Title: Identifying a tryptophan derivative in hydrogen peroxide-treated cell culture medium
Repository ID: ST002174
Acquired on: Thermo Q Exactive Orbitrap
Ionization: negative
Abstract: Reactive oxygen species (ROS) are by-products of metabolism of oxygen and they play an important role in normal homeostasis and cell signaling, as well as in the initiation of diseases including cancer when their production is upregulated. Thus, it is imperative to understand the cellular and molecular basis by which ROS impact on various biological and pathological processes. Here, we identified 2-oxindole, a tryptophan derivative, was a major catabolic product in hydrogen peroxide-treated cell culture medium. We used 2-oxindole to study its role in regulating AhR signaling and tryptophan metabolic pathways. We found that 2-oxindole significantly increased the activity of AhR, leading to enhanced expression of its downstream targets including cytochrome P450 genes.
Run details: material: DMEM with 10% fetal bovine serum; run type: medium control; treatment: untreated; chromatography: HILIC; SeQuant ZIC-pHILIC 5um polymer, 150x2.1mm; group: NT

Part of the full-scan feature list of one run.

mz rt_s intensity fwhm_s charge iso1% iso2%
396.8659 610 3.5e4 11 - - -
392.8832 610 3.4e4 20 - - -
378.0982 610 3.4e4 13 - - -
391.8861 610 3.2e4 15 - - -
172.0275 610 3.0e4 13 - - -
389.8897 610 2.8e4 8 - - -
316.9023 610 2.3e4 22 - - -
152.8827 611 1.1e5 14 - - -
150.8857 611 1.0e5 15 - - -
379.0951 611 5.7e4 13 - - -
315.9050 611 5.4e4 20 - - -
210.8419 611 4.7e4 14 - - -
204.8249 611 4.6e4 14 - - -
175.0716 611 4.1e4 11 - - -
334.9132 611 3.9e4 20 - - -
154.8798 611 3.6e4 14 - - -
202.8277 611 3.3e4 14 - - -
440.8726 611 2.9e4 19 - - -
434.8928 611 2.8e4 18 - - -
134.8825 613 4.7e4 18 - - -
96.9591 613 3.3e4 36 - - -
96.9858 614 2.1e5 23 - - -
144.8687 614 2.1e5 22 - - -
191.0667 614 6.3e4 13 - - -
289.1173 614 4.1e4 11 - - -
138.8745 614 3.3e4 11 - - -
136.8765 614 3.1e4 11 - - -
96.9211 615 1.9e5 33 - - -
344.0757 615 5.5e4 14 - - -
288.1203 615 2.9e4 14 - - -
202.9280 615 2.8e4 23 - - -
91.0291 617 1.2e5 7 - - -
74.9390 617 1.0e5 7 - - -
157.0511 617 8.7e4 4 - - -
159.0669 617 7.9e4 4 - - -
148.8628 618 7.2e4 22 - - -
200.9309 618 4.5e4 28 - - -
198.9339 618 3.5e4 27 - - -
260.9178 618 3.1e4 22 - - -
196.0643 618 3.1e4 25 - - -
